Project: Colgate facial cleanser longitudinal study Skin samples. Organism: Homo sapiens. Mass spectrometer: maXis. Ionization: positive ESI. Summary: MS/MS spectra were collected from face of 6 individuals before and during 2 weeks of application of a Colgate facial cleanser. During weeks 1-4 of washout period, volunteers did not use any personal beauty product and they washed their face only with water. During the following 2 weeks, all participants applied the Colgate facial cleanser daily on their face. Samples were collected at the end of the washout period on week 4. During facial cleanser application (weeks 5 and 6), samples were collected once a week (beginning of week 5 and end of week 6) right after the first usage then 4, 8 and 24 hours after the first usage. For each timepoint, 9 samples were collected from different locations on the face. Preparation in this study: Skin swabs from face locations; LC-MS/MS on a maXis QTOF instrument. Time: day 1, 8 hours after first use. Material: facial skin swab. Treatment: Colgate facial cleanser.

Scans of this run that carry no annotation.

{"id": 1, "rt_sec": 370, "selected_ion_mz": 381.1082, "ms2": [[85.0669,10],[153.0867,7],[165.1573,2],[183.0808,7],[201.1615,5],[217.1859,7],[223.1362,8],[235.1214,5],[235.1683,5],[263.2356,3],[268.2179,6],[279.2062,8],[292.1217,4],[307.2606,4],[312.0547,5],[315.2863,4],[321.1995,6],[321.2455,3],[328.0594,4],[329.2775,5],[335.1800,5],[339.2010,4],[341.0907,2],[347.2227,4],[347.2627,5],[355.2144,6],[363.2240,5],[363.2598,3],[379.2337,6],[379.2872,5],[379.3208,5],[381.1091,100]]}

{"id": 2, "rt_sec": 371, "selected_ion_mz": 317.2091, "ms2": [[116.0596,12],[123.1115,14],[125.1286,15],[137.0956,10],[149.0578,10],[167.0294,3],[185.1195,11],[199.1439,11],[201.1306,11],[246.2235,5],[253.0160,10],[255.1965,11],[299.2005,4],[317.2067,100]]}

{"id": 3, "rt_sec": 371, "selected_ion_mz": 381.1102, "ms2": [[109.1033,11],[121.1028,15],[122.1038,9],[144.1051,13],[161.1290,17],[163.0793,16],[163.1059,36],[175.1422,10],[180.0473,11],[181.0707,2],[181.1237,10],[183.1359,5],[189.0890,9],[193.1200,9],[207.1709,16],[221.1178,14],[240.1474,9],[250.1380,10],[254.0894,7],[257.2665,17],[278.1010,11],[279.1089,13],[279.1510,12],[283.1890,10],[287.1983,8],[287.2343,10],[321.2347,14],[329.2404,9],[355.1421,11],[361.2105,8],[364.2777,8],[373.2155,13],[381.1106,100]]}

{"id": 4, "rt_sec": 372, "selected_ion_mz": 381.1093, "ms2": [[105.0269,69],[109.1014,68],[132.0983,59],[164.1052,53],[170.0472,17],[178.0588,98],[179.1132,98],[197.1913,72],[201.1020,52],[203.1768,70],[210.0999,74],[215.1855,78],[219.1781,52],[223.1382,86],[229.1976,75],[252.0140,68],[252.9939,62],[269.1401,62],[278.1507,42],[293.2122,70],[303.0225,48],[303.2592,83],[315.1566,49],[319.1845,63],[322.3115,62],[323.3127,51],[337.2064,84],[355.1457,59],[366.2563,36],[379.1806,23],[379.2343,100]]}

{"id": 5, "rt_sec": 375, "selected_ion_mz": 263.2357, "ms2": [[85.0649,18],[109.1044,22],[123.1133,8],[165.1680,14],[175.1510,13],[203.1814,25],[206.1249,11],[221.1269,16],[241.1063,19],[244.2057,10],[245.1754,11],[245.2279,44],[246.1967,3],[246.2374,15],[263.2391,100]]}

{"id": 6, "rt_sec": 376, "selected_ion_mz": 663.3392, "ms2": [[93.0729,1],[127.1485,2],[133.0838,2],[146.0982,1],[159.0808,1],[163.1120,2],[165.0926,1],[177.1084,2],[187.1051,1],[195.0567,1],[211.1414,1],[221.1360,2],[223.1374,1],[236.2112,1],[239.0883,2],[240.0889,1],[241.1680,1],[247.2061,2],[275.2000,1],[283.1117,1],[287.1496,2],[291.2391,3],[336.2231,1],[337.1096,1],[350.2649,1],[353.2138,1],[357.2701,1],[365.1396,2],[367.2120,2],[368.2521,1],[543.3897,13],[544.3869,3],[545.4041,1],[659.9038,1],[661.4005,9],[663.3366,100]]}

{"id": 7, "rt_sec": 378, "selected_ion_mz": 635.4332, "ms2": [[81.0736,2],[93.0685,2],[109.0989,2],[133.0885,4],[177.1145,3],[185.0707,1],[192.1535,2],[217.1461,2],[217.1615,2],[247.2004,2],[253.1308,2],[265.1664,1],[291.2328,2],[298.1620,2],[335.2211,2],[335.2521,2],[337.1012,5],[353.2408,2],[363.2548,3],[364.2482,2],[365.1257,1],[365.2298,2],[365.2658,3],[407.1920,3],[451.2262,2],[459.2614,2],[525.3172,2],[539.4164,2],[556.4388,4],[618.3806,2],[632.4348,2],[632.4700,2],[633.3346,3],[633.3815,10],[633.4644,2],[635.4333,100]]}

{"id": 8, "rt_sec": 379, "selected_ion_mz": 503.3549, "ms2": [[96.0941,1],[101.0580,1],[135.1099,1],[173.1105,1],[177.1644,1],[191.1041,1],[197.1536,1],[203.1450,1],[227.1331,2],[233.0792,1],[236.1471,5],[237.1584,1],[245.1434,1],[245.2249,1],[253.1470,1],[259.2086,1],[275.1566,1],[311.2427,1],[313.1663,1],[328.2545,1],[335.2226,1],[343.2279,1],[358.1855,1],[379.1623,1],[391.2129,1],[407.3121,1],[445.2766,1],[451.2457,1],[483.3856,2],[484.3966,1],[485.3119,1],[500.3927,4],[500.4318,1],[501.3074,11],[501.4062,4],[503.3550,100]]}

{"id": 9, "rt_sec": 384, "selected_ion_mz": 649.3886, "ms2": [[99.0413,21],[121.1030,29],[123.0432,23],[133.0835,21],[149.1389,26],[153.0849,27],[161.0948,41],[165.1610,40],[172.1095,25],[184.0717,41],[209.1306,25],[222.1247,21],[225.1063,22],[227.1432,39],[231.0947,26],[247.1334,23],[252.0758,21],[265.2275,28],[283.1208,25],[299.2826,24],[300.1678,21],[333.1776,28],[337.0956,27],[337.2304,39],[351.2126,34],[353.2353,23],[359.2997,100],[365.2676,22],[381.2507,21],[437.3123,23],[477.3290,27],[509.3559,22],[646.4468,32],[647.3676,69],[647.4495,36],[647.5026,26]]}

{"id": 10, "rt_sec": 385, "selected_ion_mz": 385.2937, "ms2": [[91.0532,7],[95.0832,4],[99.0825,4],[156.0993,3],[157.1087,2],[164.0769,3],[171.1276,1],[181.0890,2],[188.0362,4],[196.2194,3],[199.1170,3],[214.0616,2],[215.1783,1],[229.0101,2],[241.1505,2],[249.2184,3],[259.2059,2],[263.2386,3],[280.0688,2],[290.0961,1],[295.1701,4],[303.2354,2],[308.2237,4],[313.1859,2],[319.2611,2],[326.0270,4],[329.1667,2],[342.2267,6],[343.2111,2],[344.2165,2],[345.1267,2],[365.3085,2],[367.2894,2],[383.2510,2],[383.3310,2],[385.2927,100]]}

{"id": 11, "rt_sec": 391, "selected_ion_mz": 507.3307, "ms2": [[87.0459,8],[101.0717,7],[111.0796,10],[113.1275,9],[127.1509,7],[135.0767,9],[147.1271,8],[154.1319,7],[160.0783,9],[161.0962,10],[163.1493,8],[165.1134,8],[172.1181,7],[177.1100,8],[179.1109,12],[182.1108,7],[188.1363,7],[207.1431,9],[209.0915,11],[209.1572,8],[213.1208,9],[213.2252,7],[226.1781,7],[227.2334,7],[239.1704,8],[263.1168,7],[271.2552,7],[277.2134,7],[319.2554,10],[389.2280,7],[453.3677,7],[489.3106,10],[504.2880,7],[505.3148,10],[505.3582,14],[507.3281,100]]}

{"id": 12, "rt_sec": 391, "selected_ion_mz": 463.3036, "ms2": [[89.0587,10],[93.0727,4],[99.1137,4],[113.1279,7],[131.0666,5],[131.0857,4],[133.0821,9],[165.0634,4],[167.1382,4],[173.1400,4],[175.0927,8],[183.1248,6],[185.1498,6],[191.1015,4],[209.1355,5],[210.1195,5],[245.1337,9],[261.2125,4],[263.1654,5],[270.1321,7],[272.1973,4],[283.1760,5],[296.2256,4],[297.1393,4],[306.1594,4],[307.2159,5],[311.1964,4],[319.2538,4],[334.2034,6],[407.2094,4],[443.3633,5],[446.3796,4],[453.2678,4],[461.2917,11],[461.7888,5],[463.3045,100]]}

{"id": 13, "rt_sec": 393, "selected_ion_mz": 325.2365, "ms2": [[95.0517,2],[97.1026,2],[99.0795,2],[111.0833,2],[113.0607,1],[129.1340,1],[147.1130,2],[153.0885,1],[158.9734,1],[163.1496,2],[167.1098,2],[179.1000,1],[179.1408,2],[190.1679,1],[193.1215,3],[193.1619,1],[195.0304,1],[209.1520,1],[227.1980,1],[277.2149,5],[278.2109,1],[279.1349,1],[279.2028,2],[283.2582,3],[285.2305,1],[285.2711,1],[293.2132,16],[301.1355,1],[305.1967,1],[305.2413,1],[307.2176,1],[308.2394,1],[309.2383,2],[323.2255,2],[323.2599,2],[325.2335,100]]}

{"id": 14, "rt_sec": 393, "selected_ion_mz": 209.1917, "ms2": [[81.0841,1],[93.0705,7],[95.0932,3],[97.0704,3],[97.1054,2],[105.0311,3],[107.0848,5],[109.1027,8],[111.1205,4],[113.0976,4],[121.1049,2],[123.1189,2],[125.0939,5],[135.1212,8],[139.1219,2],[149.1306,3],[169.0346,1],[191.1834,30],[192.1854,5],[209.1917,100]]}

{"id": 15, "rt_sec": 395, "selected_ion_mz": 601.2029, "ms2": [[125.1307,1],[145.0998,1],[177.1084,3],[189.1225,2],[191.1015,2],[207.1759,2],[227.1305,2],[233.0805,14],[234.0777,5],[239.1366,1],[265.1351,1],[266.1958,1],[277.1740,2],[283.0859,2],[283.1773,1],[291.2066,2],[300.2635,1],[327.1747,2],[374.2656,2],[378.3355,2],[381.0923,17],[382.0962,3],[383.0979,2],[407.3007,2],[414.2760,1],[418.2584,2],[466.2183,2],[479.1651,4],[480.1721,2],[554.4388,2],[562.3220,2],[583.4276,1],[598.4537,6],[599.3741,4],[599.4537,5],[601.2054,100]]}

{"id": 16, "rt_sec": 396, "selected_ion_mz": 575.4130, "ms2": [[101.0621,1],[107.0844,1],[121.0618,1],[129.0990,1],[175.1012,1],[177.0932,1],[183.1032,1],[194.1292,1],[198.0063,1],[222.1875,1],[227.1236,1],[231.2123,1],[233.0839,1],[272.1256,1],[307.2400,1],[323.2449,1],[326.1633,1],[339.2465,1],[350.1678,1],[363.2514,1],[373.2949,1],[391.2026,1],[402.2876,1],[419.2290,1],[496.3867,1],[518.3456,1],[530.4586,1],[541.3670,1],[555.3976,1],[557.4796,1],[559.3212,1],[572.3571,1],[573.3050,1],[573.3536,1],[573.4135,1],[575.4185,100]]}

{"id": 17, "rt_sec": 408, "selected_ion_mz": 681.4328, "ms2": [[351.2505,100],[352.2536,30],[353.2557,5],[678.4753,3],[681.4336,42]]}

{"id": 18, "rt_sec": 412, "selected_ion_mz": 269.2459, "ms2": [[93.0691,18],[95.0812,10],[96.0864,14],[97.0615,12],[97.0980,13],[107.0880,15],[110.0674,14],[135.1105,13],[137.1252,15],[138.1333,17],[163.1116,20],[171.1343,17],[177.1708,13],[189.0368,10],[193.1959,24],[199.1669,29],[205.1866,9],[210.7560,17],[213.1877,17],[215.0804,13],[219.2112,100],[220.2106,12],[223.2113,13],[227.1949,15],[229.2179,84],[230.2223,24],[235.2053,21],[237.1812,15],[237.2215,61],[238.2243,25],[247.2234,58],[250.1462,20],[251.1953,10],[251.2243,14],[252.1852,11],[253.1369,10]]}

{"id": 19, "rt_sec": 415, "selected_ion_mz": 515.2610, "ms2": [[109.1006,1],[133.0907,1],[151.1115,1],[155.1043,1],[159.1180,1],[163.0765,2],[177.1263,1],[179.1050,1],[193.1334,1],[195.2044,1],[203.1796,1],[205.1589,1],[219.1336,1],[223.2099,1],[233.1057,1],[253.2141,1],[261.1816,1],[269.2216,1],[275.0149,1],[317.1988,1],[319.1916,1],[329.2518,1],[395.3127,3],[397.2678,2],[398.2674,1],[411.3079,2],[435.3046,2],[436.3134,1],[437.3397,1],[455.3157,1],[495.3430,1],[495.4083,1],[497.4010,1],[512.3469,1],[513.3536,19],[515.2618,100]]}

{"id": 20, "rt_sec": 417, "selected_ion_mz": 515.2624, "ms2": [[89.0617,2],[117.0909,4],[133.0860,2],[142.9417,3],[146.0806,2],[169.0049,2],[173.1356,2],[191.1792,4],[192.1848,3],[195.1382,2],[197.1120,3],[201.1607,2],[217.0779,2],[223.1687,2],[234.1151,2],[236.9535,3],[239.1572,2],[245.1596,2],[249.1504,4],[266.1502,2],[316.2337,2],[325.2519,2],[351.2723,2],[395.2974,2],[397.2805,4],[398.2759,3],[409.3285,3],[435.2888,3],[435.3675,3],[461.2194,2],[479.4007,2],[485.3575,2],[512.3441,2],[513.2753,2],[513.3536,43],[515.2590,100]]}

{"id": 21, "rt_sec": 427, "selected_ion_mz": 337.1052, "ms2": [[98.0239,4],[99.0831,5],[137.0621,4],[163.1130,3],[168.9698,2],[193.0828,3],[193.1365,1],[195.1167,3],[220.1414,4],[268.2621,1],[285.1752,2],[306.2794,2],[335.1739,6],[335.2582,17],[337.1036,100]]}

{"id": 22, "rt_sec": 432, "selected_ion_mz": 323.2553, "ms2": [[95.0854,4],[128.1074,4],[140.1141,6],[151.1441,6],[162.1401,4],[163.1117,3],[165.1203,6],[175.1458,4],[177.1209,3],[183.1415,3],[205.1178,9],[207.2096,4],[223.1680,4],[237.1493,5],[241.2038,4],[257.0786,4],[265.1422,4],[275.2004,5],[277.2170,4],[278.2204,6],[279.2717,7],[281.2383,3],[291.1906,2],[305.1857,3],[307.2572,6],[321.1568,4],[321.2375,73],[323.2541,100]]}

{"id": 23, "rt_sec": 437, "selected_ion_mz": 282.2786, "ms2": [[93.0699,3],[95.0871,4],[97.0928,2],[98.0980,5],[100.0729,8],[101.0597,11],[109.1000,8],[111.1200,3],[114.0913,9],[123.1193,8],[129.1059,3],[135.1134,8],[137.1257,4],[149.1307,6],[155.1481,6],[163.1409,4],[165.1366,4],[166.1775,4],[191.1809,2],[207.2072,5],[213.1899,4],[223.2099,6],[225.2148,7],[227.1940,4],[240.2292,3],[242.8613,3],[243.2277,55],[244.8816,2],[245.2218,2],[247.2283,2],[248.2410,4],[261.2304,11],[264.2670,2],[265.1357,4],[265.2544,10],[282.2749,100]]}

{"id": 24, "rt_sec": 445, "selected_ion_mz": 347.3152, "ms2": [[85.1009,3],[89.0623,33],[99.0824,3],[99.1219,4],[103.0774,4],[107.0745,7],[111.1172,3],[125.1336,4],[127.1526,4],[133.0887,36],[134.0871,8],[135.0996,3],[141.1621,4],[151.0990,100],[152.1029,7],[197.2305,5],[235.2457,3],[253.2554,4],[255.1916,3],[283.2353,3],[285.2840,7],[286.2926,4],[327.2941,4],[347.3201,59]]}

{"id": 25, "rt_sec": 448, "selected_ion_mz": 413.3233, "ms2": [[104.0689,9],[109.1011,12],[117.0638,10],[121.0980,8],[130.0845,7],[191.1447,4],[202.9893,6],[203.1443,11],[211.1989,8],[235.2485,6],[239.2377,10],[253.2157,11],[261.1007,7],[267.2057,7],[275.2762,7],[307.1218,6],[307.2990,8],[311.2396,6],[335.2974,8],[359.2380,7],[365.2710,11],[367.1594,9],[368.3628,13],[370.2387,7],[375.2357,3],[377.2640,10],[379.2566,8],[393.3356,4],[395.3156,13],[396.4174,4],[397.3255,7],[411.1998,11],[411.2284,9],[411.2956,24],[411.3557,7],[413.3270,100]]}

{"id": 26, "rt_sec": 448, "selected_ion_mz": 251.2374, "ms2": [[81.9648,31],[95.0874,39],[109.1026,31],[111.1121,42],[121.1058,37],[139.1519,28],[149.1346,34],[177.1747,27],[178.1700,44],[189.1606,30],[204.2074,10],[215.1476,24],[232.0713,31],[233.2278,100]]}

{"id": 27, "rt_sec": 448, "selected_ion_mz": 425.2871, "ms2": [[97.1006,2],[111.1176,2],[125.0597,1],[133.0936,1],[143.0827,2],[145.0465,1],[171.0800,2],[173.1260,2],[175.1494,2],[177.1620,2],[179.1454,1],[181.1941,1],[198.9982,2],[209.0831,1],[218.1689,1],[233.1660,2],[251.1833,1],[271.2544,1],[279.2284,1],[287.1961,1],[291.2051,1],[297.2228,1],[301.2487,1],[302.2197,1],[309.1949,1],[315.2249,1],[358.2792,1],[363.2120,1],[387.3112,1],[405.3475,2],[407.3584,2],[408.3616,2],[423.2001,3],[423.3181,3],[423.3406,4],[425.2874,100]]}

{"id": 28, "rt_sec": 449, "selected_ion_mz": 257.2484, "ms2": [[123.1127,7],[136.1194,11],[153.1223,12],[165.1560,8],[169.0957,9],[183.1050,6],[186.1344,12],[201.1592,12],[203.1495,10],[212.1312,10],[230.2471,10],[237.2271,10],[239.1991,8],[257.2498,100]]}

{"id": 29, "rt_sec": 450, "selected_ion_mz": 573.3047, "ms2": [[97.0602,45],[113.1289,39],[121.1014,44],[145.1160,63],[161.0658,62],[165.0751,48],[175.1287,47],[191.1170,48],[195.1338,45],[201.1437,40],[209.1369,49],[219.1878,37],[233.1140,41],[239.0826,80],[289.1700,44],[295.2034,40],[295.2755,48],[299.3009,51],[305.1555,39],[316.1474,49],[318.1625,38],[321.2260,42],[430.3506,40],[431.2584,47],[443.2370,41],[450.3148,38],[453.3284,96],[469.3283,44],[513.3393,45],[535.3002,52],[538.3849,53],[556.3984,56],[570.3580,56],[570.4066,100],[570.5070,54],[571.3904,74]]}

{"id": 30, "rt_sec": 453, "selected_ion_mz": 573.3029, "ms2": [[95.0847,6],[109.1033,8],[110.1030,5],[125.0932,4],[135.1123,4],[138.1317,3],[151.1498,4],[153.0538,4],[155.0794,5],[171.0928,4],[179.1440,7],[185.1189,4],[249.2206,6],[269.2318,4],[275.1537,6],[275.1774,3],[287.0897,4],[295.1919,5],[326.1976,4],[327.2904,4],[331.2731,5],[335.1919,4],[367.2861,4],[427.2136,4],[453.3496,9],[455.3484,4],[493.4073,6],[493.4685,4],[494.4199,6],[518.4188,4],[554.4710,14],[570.2838,5],[570.3817,5],[571.4039,11],[571.5530,4],[573.3029,100]]}

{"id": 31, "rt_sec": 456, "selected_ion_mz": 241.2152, "ms2": [[95.0812,58],[96.0841,41],[99.1225,100],[110.1014,63],[191.1784,74],[205.1319,13],[209.1884,38],[210.1823,59],[222.2343,62],[223.1328,46],[241.2132,83]]}

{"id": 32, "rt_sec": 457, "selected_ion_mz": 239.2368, "ms2": [[81.0696,48],[82.0743,14],[83.0850,51],[85.1010,57],[95.0851,100],[97.1014,52],[99.1140,24],[109.1020,50],[110.1079,29],[111.1189,11],[112.1185,13],[113.1299,9],[123.0785,9],[123.1176,33],[125.1284,5],[127.1482,7],[137.1335,32],[141.1604,10],[151.1475,8],[157.1577,8],[164.0037,8],[171.1774,12],[181.1920,8],[191.1739,8],[205.2032,12],[221.1087,8],[221.2269,25],[222.2314,7]]}

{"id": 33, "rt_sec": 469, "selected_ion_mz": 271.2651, "ms2": [[85.1022,8],[95.0876,3],[103.0790,5],[111.1185,5],[112.1221,4],[122.1042,3],[125.1066,6],[131.1081,4],[139.1516,3],[173.1476,3],[177.1672,3],[185.1619,2],[211.2081,6],[233.2297,4],[235.1362,3],[237.2192,1],[271.2657,100]]}

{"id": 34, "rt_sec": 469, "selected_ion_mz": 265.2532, "ms2": [[97.0992,16],[151.1501,10],[157.1615,12],[173.1273,8],[177.1631,16],[247.2411,17],[265.2550,100]]}

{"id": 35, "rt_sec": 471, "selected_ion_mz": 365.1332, "ms2": [[117.0915,67],[119.0774,63],[243.1143,56],[255.0010,44],[263.1884,11],[305.1346,25],[305.2697,27],[347.2378,41],[349.1506,41],[349.2015,46],[363.2022,68],[363.2478,100]]}

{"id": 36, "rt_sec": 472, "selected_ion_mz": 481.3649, "ms2": [[97.1004,3],[117.0941,4],[125.0557,3],[135.1198,3],[139.0748,3],[153.0593,4],[161.0896,3],[167.1121,3],[173.1144,3],[177.1649,3],[181.1604,3],[189.0961,5],[189.1672,3],[201.1468,2],[207.0985,4],[208.1327,3],[209.1145,6],[229.1417,3],[233.1668,3],[237.2215,5],[239.2402,5],[247.2085,3],[256.2309,3],[287.2500,2],[311.1856,3],[367.0969,3],[409.2958,3],[409.3394,3],[426.3178,3],[443.3536,2],[463.3388,3],[463.3933,3],[464.4049,4],[479.2743,4],[479.3480,14],[481.3652,100]]}

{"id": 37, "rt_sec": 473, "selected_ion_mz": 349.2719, "ms2": [[110.0951,7],[120.0909,8],[151.1026,10],[170.1295,9],[171.0020,7],[180.1454,9],[203.0564,5],[223.1709,8],[255.1961,6],[307.1936,7],[331.3024,4],[347.2670,8],[347.3075,7],[349.2693,100]]}

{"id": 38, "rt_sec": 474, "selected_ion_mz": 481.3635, "ms2": [[92.0546,4],[95.0850,3],[97.0628,3],[109.0586,3],[121.0984,4],[153.1262,3],[163.0738,3],[179.1032,3],[191.1785,6],[197.1188,3],[209.1190,4],[221.0778,3],[223.0980,4],[229.1432,3],[239.1251,3],[251.0193,3],[255.2220,3],[261.2210,3],[263.2105,4],[280.2673,6],[285.0156,4],[294.2171,5],[303.2921,3],[311.2607,3],[327.2680,3],[415.3627,3],[418.3025,4],[419.3618,4],[421.2422,3],[422.2969,4],[462.3469,3],[479.2970,3],[479.3466,11],[479.3820,4],[479.4781,6],[481.3625,100]]}

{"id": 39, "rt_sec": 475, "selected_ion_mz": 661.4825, "ms2": [[98.0987,1],[109.1023,2],[117.0899,2],[156.1162,1],[170.1140,1],[201.1636,2],[202.0968,3],[207.0468,1],[225.2250,1],[237.1040,1],[239.1383,1],[255.1102,1],[307.1872,1],[308.1630,2],[333.1656,2],[337.0978,2],[341.3062,2],[343.2265,2],[347.2198,2],[349.2640,2],[359.2268,2],[361.2701,1],[363.1807,1],[365.1329,1],[365.1988,1],[371.2354,1],[375.2246,1],[389.2502,1],[389.2823,1],[439.3649,1],[593.5000,1],[616.4167,1],[641.3928,1],[658.4312,1],[659.4397,5],[661.4832,100]]}

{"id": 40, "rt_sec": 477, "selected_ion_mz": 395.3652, "ms2": [[83.0491,9],[95.0827,12],[99.0476,10],[108.0891,18],[109.1062,14],[140.0631,9],[145.0977,24],[158.1068,13],[159.1285,14],[169.1003,16],[171.1321,11],[175.1451,10],[179.1124,12],[179.1767,9],[181.0843,10],[187.1499,11],[189.1673,25],[195.1359,7],[201.1600,10],[241.1918,9],[255.2326,9],[259.2440,18],[284.2423,8],[297.2676,9],[333.1912,8],[349.2931,5],[349.3190,9],[349.9156,8],[350.3498,6],[359.2310,16],[360.2524,7],[361.3006,12],[378.2729,16],[393.1934,17],[393.2975,39],[395.3639,100]]}
